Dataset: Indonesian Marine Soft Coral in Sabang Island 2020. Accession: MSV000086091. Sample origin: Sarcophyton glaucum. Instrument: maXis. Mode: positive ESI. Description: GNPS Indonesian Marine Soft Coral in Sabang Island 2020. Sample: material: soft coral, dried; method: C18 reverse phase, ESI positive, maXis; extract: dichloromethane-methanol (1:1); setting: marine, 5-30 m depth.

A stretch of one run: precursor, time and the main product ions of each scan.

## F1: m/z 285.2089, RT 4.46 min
{"data": [[105.042, 48], [107.059, 45], [119.060, 73], [121.077, 34], [131.061, 58], [133.077, 53], [143.063, 52], [145.078, 92], [147.095, 49], [157.080, 90], [159.095, 100], [169.081, 55], [171.096, 93], [173.113, 67], [183.097, 54], [185.113, 43], [197.114, 41], [199.129, 35], [211.131, 50], [227.163, 66], [267.196, 46], [285.208, 43]]}

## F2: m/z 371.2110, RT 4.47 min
{"data": [[93.041, 1], [95.022, 1], [105.042, 2], [107.059, 1], [119.060, 2], [121.076, 2], [131.062, 2], [132.031, 3], [143.064, 1], [145.080, 1], [147.094, 1], [157.080, 1], [159.096, 2], [189.068, 1], [200.099, 2], [201.071, 1], [255.087, 1], [267.156, 1], [268.165, 2], [355.183, 1], [369.196, 11], [371.211, 100]]}

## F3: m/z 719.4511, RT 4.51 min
{"data": [[339.183, 1], [341.197, 1], [355.178, 3], [357.195, 3], [359.210, 1], [369.195, 11], [370.201, 4], [371.211, 100], [372.214, 21], [373.222, 7], [374.228, 1], [375.207, 1], [385.195, 2], [385.227, 4], [386.231, 1], [387.207, 5], [388.208, 1], [389.220, 3], [399.207, 3], [401.218, 1], [403.240, 2]]}

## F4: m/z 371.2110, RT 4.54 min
{"data": [[93.044, 4], [95.057, 4], [107.058, 7], [119.062, 6], [131.056, 4], [133.040, 6], [133.078, 11], [134.081, 4], [143.063, 5], [145.079, 6], [157.082, 6], [159.095, 8], [163.091, 4], [171.097, 5], [173.114, 6], [211.129, 4], [217.064, 4], [217.109, 5], [225.147, 4], [311.186, 4], [369.195, 28], [371.210, 100]]}

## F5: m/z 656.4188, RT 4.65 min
{"data": [[135.093, 1], [227.163, 2], [257.212, 2], [294.199, 3], [297.208, 1], [301.205, 5], [313.173, 2], [316.195, 2], [319.217, 2], [331.185, 4], [337.168, 14], [338.181, 4], [338.692, 1], [339.183, 3], [341.199, 100], [342.203, 15], [357.165, 5], [358.168, 1], [375.177, 6], [376.180, 2], [393.188, 9], [394.191, 2]]}

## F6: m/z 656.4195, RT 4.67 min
{"data": [[227.163, 1], [257.211, 2], [280.250, 5], [294.198, 1], [297.206, 2], [301.205, 3], [313.174, 1], [316.195, 1], [319.216, 1], [325.203, 2], [331.184, 3], [337.168, 11], [338.175, 3], [339.183, 8], [340.187, 2], [341.199, 100], [342.203, 17], [343.211, 2], [357.165, 3], [375.175, 5], [393.188, 6], [394.192, 2]]}

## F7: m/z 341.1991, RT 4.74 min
{"data": [[91.026, 6], [93.042, 11], [105.043, 11], [107.059, 11], [119.061, 16], [131.062, 11], [133.077, 9], [143.063, 7], [145.079, 14], [147.094, 10], [157.080, 10], [159.058, 7], [159.096, 13], [161.075, 6], [161.111, 7], [171.095, 8], [173.113, 12], [175.091, 7], [197.115, 6], [283.191, 6], [339.183, 72], [341.199, 100]]}

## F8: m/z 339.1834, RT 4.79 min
{"data": [[79.024, 1], [91.026, 1], [95.057, 1], [105.042, 1], [107.059, 2], [119.061, 1], [121.077, 2], [122.987, 1], [131.061, 1], [133.079, 2], [135.092, 1], [145.080, 2], [155.062, 1], [157.079, 2], [159.097, 2], [161.112, 1], [177.023, 1], [187.135, 1], [319.218, 1], [330.173, 1], [337.170, 1], [339.183, 100]]}

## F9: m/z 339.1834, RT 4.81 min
{"data": [[79.024, 1], [81.041, 2], [97.038, 1], [105.044, 2], [107.058, 1], [119.059, 2], [121.079, 1], [133.077, 1], [135.093, 1], [137.071, 1], [145.077, 2], [147.094, 1], [157.077, 1], [159.095, 2], [161.110, 1], [173.112, 1], [179.019, 1], [205.037, 1], [241.059, 1], [329.167, 1], [337.171, 1], [339.183, 100]]}

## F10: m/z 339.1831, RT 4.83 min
{"data": [[81.040, 1], [93.041, 1], [105.043, 1], [135.092, 1], [143.059, 1], [145.077, 1], [157.079, 1], [159.095, 1], [173.110, 1], [205.033, 1], [225.060, 1], [319.222, 1], [339.183, 100]]}

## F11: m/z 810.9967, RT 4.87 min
{"data": [[281.177, 11], [299.189, 18], [317.200, 15], [336.175, 15], [337.182, 18], [355.150, 11], [373.161, 29], [391.172, 17], [473.296, 11], [494.283, 48], [494.785, 32], [495.289, 37], [495.791, 17], [496.294, 11], [503.289, 21], [503.790, 16], [652.389, 100], [652.891, 89], [653.392, 46], [653.894, 17], [671.363, 30], [672.366, 13]]}

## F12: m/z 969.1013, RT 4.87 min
{"data": [[317.200, 1], [336.175, 1], [339.184, 100], [340.187, 18], [341.193, 2], [357.195, 20], [358.199, 4], [494.285, 6], [494.787, 3], [495.288, 2], [503.290, 3], [503.790, 2], [652.390, 28], [652.891, 23], [653.392, 11], [653.895, 4], [654.393, 2], [655.397, 7], [656.400, 2], [671.362, 2]]}

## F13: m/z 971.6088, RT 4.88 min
{"data": [[299.189, 1], [339.184, 100], [340.188, 22], [341.193, 3], [357.195, 20], [358.198, 4], [373.160, 2], [391.172, 1], [494.283, 4], [494.786, 3], [495.290, 1], [503.288, 2], [503.791, 2], [652.390, 13], [652.891, 12], [653.393, 6], [653.894, 2], [655.398, 4], [656.404, 1], [671.363, 2]]}

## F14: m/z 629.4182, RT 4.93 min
{"data": [[107.060, 1], [121.076, 1], [133.077, 1], [135.093, 2], [145.078, 1], [147.095, 1], [159.096, 1], [173.113, 2], [175.092, 2], [177.072, 1], [253.180, 2], [271.192, 1], [281.177, 3], [299.189, 3], [311.187, 25], [312.190, 5], [313.203, 100], [314.206, 22], [315.209, 3], [317.199, 3], [339.184, 3], [341.199, 2]]}

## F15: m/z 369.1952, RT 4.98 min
{"data": [[93.042, 1], [95.057, 1], [105.042, 2], [119.059, 2], [123.091, 1], [131.062, 1], [135.094, 1], [143.061, 1], [145.078, 1], [159.094, 1], [161.074, 1], [161.111, 1], [171.070, 1], [175.089, 1], [180.075, 1], [198.118, 1], [199.132, 1], [309.162, 1], [359.178, 1], [367.183, 1], [367.207, 1], [369.195, 100]]}

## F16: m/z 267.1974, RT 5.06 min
{"data": [[105.043, 40], [119.060, 40], [131.061, 35], [143.063, 42], [145.079, 51], [147.095, 28], [155.063, 43], [156.071, 30], [157.079, 58], [159.095, 51], [169.080, 64], [171.097, 46], [173.112, 30], [181.083, 28], [183.096, 60], [185.113, 29], [197.114, 51], [199.130, 33], [211.131, 67], [225.148, 33], [237.149, 28], [267.197, 100]]}

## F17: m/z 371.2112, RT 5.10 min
{"data": [[81.040, 2], [84.998, 4], [95.057, 1], [104.079, 1], [105.043, 1], [107.060, 2], [109.074, 2], [119.061, 1], [121.074, 1], [131.065, 1], [133.079, 1], [145.079, 2], [157.081, 1], [159.097, 1], [169.079, 1], [171.096, 1], [203.051, 1], [243.122, 1], [311.180, 1], [355.178, 2], [369.195, 22], [371.211, 100]]}

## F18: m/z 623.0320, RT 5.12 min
{"data": [[269.924, 4], [289.932, 5], [331.944, 9], [351.952, 6], [353.946, 5], [393.964, 19], [395.961, 4], [413.971, 9], [415.966, 10], [455.982, 15], [457.979, 5], [475.990, 18], [477.986, 35], [478.987, 6], [540.004, 85], [541.006, 8], [558.016, 27], [623.031, 100]]}

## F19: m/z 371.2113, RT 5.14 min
{"data": [[81.040, 2], [84.931, 2], [93.042, 2], [104.081, 2], [109.075, 3], [119.061, 2], [121.077, 4], [131.061, 4], [133.077, 4], [147.056, 2], [151.090, 2], [157.079, 3], [159.061, 2], [159.095, 3], [161.074, 3], [169.079, 2], [175.093, 3], [183.098, 2], [195.098, 2], [355.177, 2], [369.196, 52], [371.211, 100]]}

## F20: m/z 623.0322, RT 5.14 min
{"data": [[289.932, 4], [331.944, 9], [351.951, 5], [353.947, 5], [393.963, 14], [413.971, 11], [415.967, 10], [455.982, 14], [457.978, 5], [475.989, 17], [477.985, 28], [478.982, 4], [540.005, 79], [541.005, 8], [558.015, 27], [623.032, 100]]}

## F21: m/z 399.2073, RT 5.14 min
{"data": [[93.042, 10], [105.044, 10], [115.061, 100], [119.060, 16], [131.062, 13], [133.077, 12], [135.057, 12], [145.078, 24], [147.092, 10], [149.074, 9], [159.095, 20], [183.099, 10], [185.110, 9], [187.128, 12], [189.109, 11], [210.122, 12], [255.196, 10], [283.193, 12], [339.180, 25], [341.199, 13], [397.198, 12], [399.209, 67]]}

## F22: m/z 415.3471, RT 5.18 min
{"data": [[70.034, 23], [83.056, 3], [95.057, 2], [97.047, 4], [97.073, 2], [113.045, 5], [115.061, 100], [116.045, 40], [116.062, 9], [117.048, 5], [121.076, 3], [133.073, 9], [141.043, 5], [158.060, 4], [333.316, 2], [361.312, 4], [379.324, 9], [380.311, 8], [381.314, 3], [397.335, 5], [398.321, 7], [415.348, 5]]}

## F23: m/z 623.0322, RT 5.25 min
{"data": [[289.931, 6], [311.188, 9], [327.219, 8], [331.943, 10], [351.953, 6], [369.194, 5], [393.964, 20], [413.972, 12], [415.965, 12], [455.983, 16], [457.979, 6], [475.989, 20], [477.986, 32], [540.004, 89], [541.006, 10], [558.015, 29], [623.032, 100]]}

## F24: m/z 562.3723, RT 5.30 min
{"data": [[86.067, 2], [104.080, 64], [105.083, 4], [132.078, 25], [133.081, 2], [178.088, 9], [179.091, 1], [234.120, 1], [252.129, 2], [562.373, 100]]}

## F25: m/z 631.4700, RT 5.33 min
{"data": [[104.080, 2], [309.209, 2], [311.187, 19], [312.190, 8], [313.200, 2], [325.201, 9], [326.207, 2], [327.158, 1], [327.219, 100], [328.223, 24], [329.227, 3], [341.197, 3], [343.216, 2], [610.432, 2], [611.435, 1]]}

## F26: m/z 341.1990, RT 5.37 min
{"data": [[79.025, 11], [81.040, 10], [93.042, 15], [95.058, 16], [105.042, 16], [107.060, 15], [109.041, 13], [119.058, 21], [121.075, 14], [131.062, 19], [133.079, 17], [143.064, 11], [145.077, 24], [146.081, 10], [147.094, 21], [159.094, 12], [161.111, 13], [169.079, 14], [199.128, 14], [295.153, 19], [339.180, 34], [341.198, 100]]}

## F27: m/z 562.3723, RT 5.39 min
{"data": [[72.997, 1], [86.067, 1], [104.080, 59], [105.083, 4], [132.078, 18], [133.081, 2], [562.372, 100]]}

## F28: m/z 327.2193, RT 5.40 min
{"data": [[93.042, 12], [105.043, 19], [107.059, 12], [119.061, 11], [131.062, 11], [135.092, 6], [142.057, 8], [143.064, 9], [145.079, 12], [147.095, 12], [157.081, 9], [159.097, 10], [161.113, 6], [169.081, 6], [171.097, 11], [173.112, 11], [185.115, 6], [187.129, 6], [197.114, 7], [309.207, 6], [325.204, 20], [327.218, 100]]}

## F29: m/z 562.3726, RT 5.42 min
{"data": [[72.997, 1], [86.067, 1], [104.080, 62], [105.083, 4], [132.078, 22], [133.081, 2], [252.130, 1], [366.169, 1], [434.233, 1], [435.237, 1], [562.372, 100]]}

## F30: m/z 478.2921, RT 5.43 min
{"data": [[136.050, 5], [146.986, 8], [150.066, 4], [204.119, 1], [205.124, 2], [218.135, 13], [219.140, 4], [248.122, 1], [272.184, 3], [286.202, 2], [316.116, 1], [334.171, 1], [354.268, 78], [355.271, 18], [356.273, 3], [366.170, 1], [403.245, 24], [404.251, 17], [405.252, 5], [434.233, 3], [435.239, 1], [478.292, 100]]}

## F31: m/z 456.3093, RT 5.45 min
{"data": [[81.040, 9], [95.058, 8], [109.075, 4], [121.075, 3], [123.092, 16], [137.109, 3], [150.037, 5], [168.049, 35], [182.135, 3], [196.151, 24], [197.156, 4], [208.152, 20], [209.155, 3], [222.170, 2], [236.186, 3], [250.202, 6], [264.218, 18], [265.222, 4], [276.218, 7], [332.285, 100], [333.288, 23], [334.292, 3]]}

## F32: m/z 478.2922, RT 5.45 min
{"data": [[133.076, 5], [136.049, 6], [146.986, 11], [150.066, 4], [218.135, 17], [219.139, 6], [272.187, 4], [286.202, 5], [334.173, 4], [352.249, 4], [354.268, 92], [355.271, 15], [403.244, 22], [404.252, 22], [414.292, 4], [416.248, 10], [417.257, 3], [418.271, 8], [419.273, 3], [476.275, 3], [476.355, 4], [478.292, 100]]}

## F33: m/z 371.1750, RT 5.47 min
{"data": [[91.026, 1], [93.043, 2], [104.081, 1], [105.042, 2], [107.056, 1], [109.075, 1], [119.061, 2], [121.076, 1], [143.063, 2], [147.094, 2], [149.076, 1], [157.080, 2], [169.081, 1], [189.089, 1], [203.051, 1], [299.151, 10], [300.153, 2], [341.173, 1], [343.180, 2], [355.148, 1], [369.195, 26], [371.175, 100]]}

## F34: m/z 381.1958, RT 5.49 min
{"data": [[93.040, 8], [95.059, 10], [119.058, 11], [131.063, 7], [135.092, 9], [143.062, 8], [145.078, 15], [147.093, 14], [157.079, 20], [159.095, 14], [171.099, 7], [173.077, 7], [199.130, 8], [201.108, 7], [321.172, 53], [322.174, 12], [323.183, 10], [339.183, 100], [340.186, 24], [341.198, 7], [379.329, 14], [381.196, 74]]}

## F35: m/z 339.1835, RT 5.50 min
{"data": [[81.041, 3], [93.042, 2], [105.043, 2], [107.059, 2], [119.060, 2], [121.078, 2], [133.076, 2], [135.058, 2], [138.983, 2], [145.078, 2], [147.093, 3], [157.079, 3], [161.074, 2], [173.112, 1], [179.018, 1], [183.095, 2], [199.130, 2], [275.083, 2], [283.194, 1], [294.267, 2], [337.166, 2], [339.183, 100]]}

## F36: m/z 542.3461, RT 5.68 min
{"data": [[136.051, 6], [146.987, 7], [150.066, 3], [206.133, 2], [220.152, 3], [341.171, 2], [358.300, 54], [359.303, 18], [360.314, 4], [407.276, 13], [408.282, 9], [409.286, 3], [418.323, 57], [419.327, 18], [420.328, 2], [467.300, 11], [468.305, 7], [469.309, 2], [482.323, 61], [483.325, 16], [484.323, 6], [542.346, 100]]}

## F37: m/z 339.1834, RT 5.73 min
{"data": [[81.038, 11], [95.058, 12], [104.082, 8], [105.043, 11], [107.058, 11], [109.040, 6], [119.060, 10], [131.063, 8], [133.076, 6], [135.056, 7], [142.056, 8], [143.060, 7], [147.097, 6], [159.095, 6], [163.090, 7], [171.096, 16], [185.077, 9], [185.112, 8], [187.130, 8], [189.084, 10], [337.168, 7], [339.183, 100]]}

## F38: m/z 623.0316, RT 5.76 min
{"data": [[98.957, 5], [154.988, 18], [173.000, 5], [234.962, 10], [252.972, 16], [325.206, 7], [331.944, 6], [351.951, 7], [393.963, 15], [407.285, 5], [413.970, 9], [415.965, 8], [455.983, 13], [457.982, 4], [475.988, 15], [477.986, 29], [540.004, 75], [541.008, 9], [558.015, 24], [579.305, 4], [623.033, 100]]}

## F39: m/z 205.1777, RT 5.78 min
{"data": [[69.039, 6], [77.008, 6], [79.024, 13], [81.040, 35], [84.929, 6], [91.026, 26], [93.042, 73], [94.047, 5], [95.057, 10], [103.027, 5], [105.016, 5], [105.043, 30], [106.049, 5], [107.060, 24], [109.074, 7], [119.061, 8], [121.077, 100], [122.079, 5], [123.094, 8], [135.093, 9], [149.110, 12], [203.048, 7]]}

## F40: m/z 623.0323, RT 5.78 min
{"data": [[98.956, 4], [154.988, 15], [234.962, 9], [252.973, 13], [289.931, 5], [325.203, 6], [331.944, 9], [351.951, 6], [353.947, 5], [393.964, 16], [413.971, 13], [415.967, 11], [455.982, 16], [457.977, 6], [475.990, 18], [477.986, 32], [478.987, 4], [540.004, 91], [541.008, 9], [558.014, 25], [623.032, 100]]}

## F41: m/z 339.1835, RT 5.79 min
{"data": [[95.057, 8], [105.041, 17], [109.076, 7], [117.044, 8], [119.060, 14], [123.057, 10], [129.047, 10], [131.064, 11], [133.078, 13], [143.062, 8], [145.082, 7], [149.074, 7], [155.123, 7], [159.094, 12], [175.066, 7], [180.075, 10], [183.020, 7], [185.107, 6], [201.106, 7], [296.315, 7], [337.157, 7], [339.182, 100]]}

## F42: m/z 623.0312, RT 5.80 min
{"data": [[154.989, 7], [252.973, 6], [289.932, 5], [325.204, 7], [331.944, 9], [351.950, 7], [353.947, 4], [393.964, 15], [413.971, 12], [415.967, 11], [455.982, 16], [457.976, 5], [475.989, 18], [477.986, 30], [478.988, 4], [540.003, 83], [541.007, 11], [558.015, 25], [623.031, 100]]}

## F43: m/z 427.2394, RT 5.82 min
{"data": [[93.040, 13], [105.044, 15], [111.053, 12], [123.093, 11], [131.062, 15], [133.079, 22], [135.091, 11], [145.076, 12], [147.095, 14], [161.074, 13], [161.110, 18], [173.114, 11], [185.112, 18], [307.192, 26], [359.178, 16], [365.201, 15], [367.175, 26], [367.215, 100], [368.221, 31], [369.193, 15], [369.231, 23], [427.241, 74]]}

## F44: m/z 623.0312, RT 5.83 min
{"data": [[154.988, 4], [252.974, 4], [269.924, 4], [289.933, 6], [331.943, 9], [351.950, 6], [353.945, 4], [373.957, 4], [393.963, 16], [413.970, 10], [415.967, 11], [455.982, 13], [457.979, 4], [475.990, 16], [477.985, 27], [540.004, 80], [541.006, 10], [558.015, 23], [623.032, 100]]}

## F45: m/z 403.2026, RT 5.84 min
{"data": [[84.999, 100], [104.080, 4], [119.061, 3], [135.092, 4], [144.079, 12], [145.079, 7], [169.082, 4], [171.098, 4], [233.066, 5], [239.223, 7], [283.250, 28], [284.255, 7], [329.163, 4], [341.195, 5], [341.259, 18], [342.264, 8], [371.176, 19], [372.180, 4], [400.334, 80], [401.224, 8], [401.339, 28], [403.205, 12]]}

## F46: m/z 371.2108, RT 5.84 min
{"data": [[93.042, 5], [95.054, 3], [105.041, 6], [107.060, 4], [119.060, 5], [124.996, 46], [133.077, 4], [135.093, 3], [145.078, 4], [147.095, 3], [149.110, 4], [157.081, 5], [159.095, 3], [161.111, 4], [180.079, 4], [184.053, 4], [189.088, 4], [201.144, 4], [269.173, 11], [329.236, 11], [369.195, 54], [371.211, 100]]}

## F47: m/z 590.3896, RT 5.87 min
{"data": [[86.067, 2], [104.080, 29], [119.059, 2], [131.062, 2], [132.078, 14], [145.080, 3], [149.115, 2], [159.100, 2], [161.075, 3], [167.083, 1], [171.097, 2], [173.113, 3], [211.134, 2], [225.092, 2], [225.147, 2], [352.151, 2], [359.173, 1], [472.361, 3], [587.284, 2], [587.539, 2], [588.398, 3], [590.389, 100]]}

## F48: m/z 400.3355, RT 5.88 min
{"data": [[84.999, 100], [86.003, 5], [95.058, 2], [107.059, 1], [109.075, 2], [129.053, 2], [144.080, 15], [145.081, 1], [239.221, 5], [257.233, 1], [341.259, 15], [342.263, 3], [400.335, 62]]}

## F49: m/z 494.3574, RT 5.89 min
{"data": [[86.067, 20], [95.058, 3], [104.080, 65], [105.082, 3], [123.092, 3], [124.975, 41], [159.095, 2], [163.960, 2], [166.042, 7], [181.006, 28], [182.010, 3], [184.054, 100], [185.058, 8], [239.223, 15], [240.085, 34], [240.224, 3], [241.089, 5], [264.257, 3], [313.264, 20], [314.265, 4], [491.370, 2], [494.357, 75]]}

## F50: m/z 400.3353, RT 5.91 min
{"data": [[81.039, 2], [84.999, 100], [86.004, 3], [95.060, 2], [105.043, 2], [119.060, 2], [123.056, 1], [131.062, 2], [133.078, 2], [144.079, 13], [145.082, 4], [147.099, 2], [159.096, 2], [162.092, 2], [195.094, 2], [239.222, 7], [334.261, 2], [339.219, 1], [341.260, 20], [359.184, 1], [398.261, 5], [400.334, 75]]}

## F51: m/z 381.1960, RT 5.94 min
{"data": [[93.041, 2], [105.043, 1], [107.059, 1], [119.059, 2], [121.077, 1], [133.077, 1], [135.057, 1], [145.079, 2], [147.097, 1], [157.080, 1], [161.073, 1], [161.111, 1], [163.055, 1], [177.071, 2], [185.113, 1], [197.112, 1], [321.172, 11], [322.176, 2], [323.188, 2], [339.182, 4], [340.188, 1], [381.196, 100]]}

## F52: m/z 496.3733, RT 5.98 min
{"data": [[86.067, 7], [104.080, 83], [105.085, 7], [107.058, 8], [109.072, 7], [124.974, 31], [131.060, 7], [135.093, 5], [181.971, 9], [184.054, 100], [185.059, 9], [187.133, 6], [195.081, 8], [195.122, 6], [210.067, 6], [264.254, 10], [325.206, 7], [377.153, 6], [468.211, 9], [494.294, 8], [494.351, 21], [496.372, 41]]}

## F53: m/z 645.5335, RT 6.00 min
{"data": [[95.057, 8], [135.094, 8], [262.241, 10], [264.255, 81], [265.258, 22], [280.251, 44], [325.203, 31], [326.209, 18], [327.219, 49], [328.224, 8], [329.236, 13], [339.183, 10], [341.198, 16], [500.480, 12], [502.495, 100], [503.498, 42], [504.504, 7], [518.487, 9], [520.507, 92], [521.511, 41], [522.516, 8], [643.419, 7]]}

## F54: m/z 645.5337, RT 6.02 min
{"data": [[121.075, 7], [262.238, 7], [264.255, 69], [265.257, 21], [280.251, 27], [281.253, 6], [325.202, 23], [326.209, 11], [327.218, 34], [328.224, 13], [329.235, 8], [339.186, 11], [341.198, 20], [500.482, 10], [501.479, 6], [502.495, 94], [503.497, 38], [504.503, 6], [518.491, 11], [520.504, 100], [521.508, 39], [643.418, 7]]}

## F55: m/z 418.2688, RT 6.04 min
{"data": [[95.058, 1], [136.049, 3], [150.067, 7], [151.070, 1], [155.989, 1], [171.012, 2], [198.039, 2], [212.054, 1], [218.135, 23], [219.142, 6], [220.146, 1], [266.103, 1], [272.186, 1], [281.131, 1], [286.203, 3], [287.208, 1], [354.268, 46], [355.270, 12], [356.273, 1], [403.245, 4], [404.245, 1], [418.269, 100]]}

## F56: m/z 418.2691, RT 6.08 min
{"data": [[105.044, 1], [119.059, 1], [133.079, 1], [136.050, 3], [150.068, 6], [155.987, 1], [171.011, 2], [183.096, 2], [198.038, 1], [218.135, 26], [219.141, 6], [281.128, 1], [283.075, 1], [286.204, 3], [339.155, 2], [354.268, 48], [355.273, 8], [356.276, 2], [357.166, 4], [371.180, 2], [403.248, 5], [418.269, 100]]}

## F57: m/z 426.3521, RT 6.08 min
{"data": [[81.039, 3], [84.999, 94], [86.002, 6], [93.041, 3], [107.058, 2], [109.074, 4], [121.076, 2], [135.093, 4], [139.090, 2], [144.079, 13], [145.079, 2], [149.112, 3], [153.105, 2], [171.096, 3], [247.230, 3], [265.239, 5], [269.168, 2], [297.198, 2], [367.184, 3], [367.274, 13], [368.278, 3], [426.352, 100]]}

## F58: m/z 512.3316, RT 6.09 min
{"data": [[71.055, 11], [75.013, 25], [85.073, 21], [88.011, 42], [98.957, 100], [99.090, 7], [106.024, 37], [113.107, 7], [141.142, 8], [154.005, 7], [154.988, 88], [173.001, 42], [185.997, 14], [210.036, 8], [306.304, 7], [324.314, 10], [327.315, 37], [328.319, 12], [402.253, 28], [407.286, 9], [425.295, 39], [478.327, 8]]}

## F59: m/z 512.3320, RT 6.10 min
{"data": [[75.013, 19], [85.072, 13], [88.010, 54], [98.956, 100], [104.079, 7], [106.023, 34], [141.140, 8], [154.989, 71], [173.001, 46], [184.053, 9], [185.998, 21], [306.303, 15], [324.318, 19], [327.314, 32], [328.318, 11], [338.295, 8], [402.254, 43], [403.259, 9], [407.281, 7], [425.298, 18], [426.296, 7], [478.325, 10]]}

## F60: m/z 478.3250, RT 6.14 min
{"data": [[93.043, 7], [95.056, 7], [96.053, 18], [109.077, 8], [149.073, 8], [184.049, 17], [194.040, 7], [306.305, 100], [307.307, 28], [324.315, 73], [325.321, 13], [343.187, 9], [364.171, 14], [378.219, 8], [404.285, 20], [405.291, 9], [417.192, 8], [460.317, 23], [475.297, 9], [476.294, 27], [476.373, 10], [478.330, 28]]}
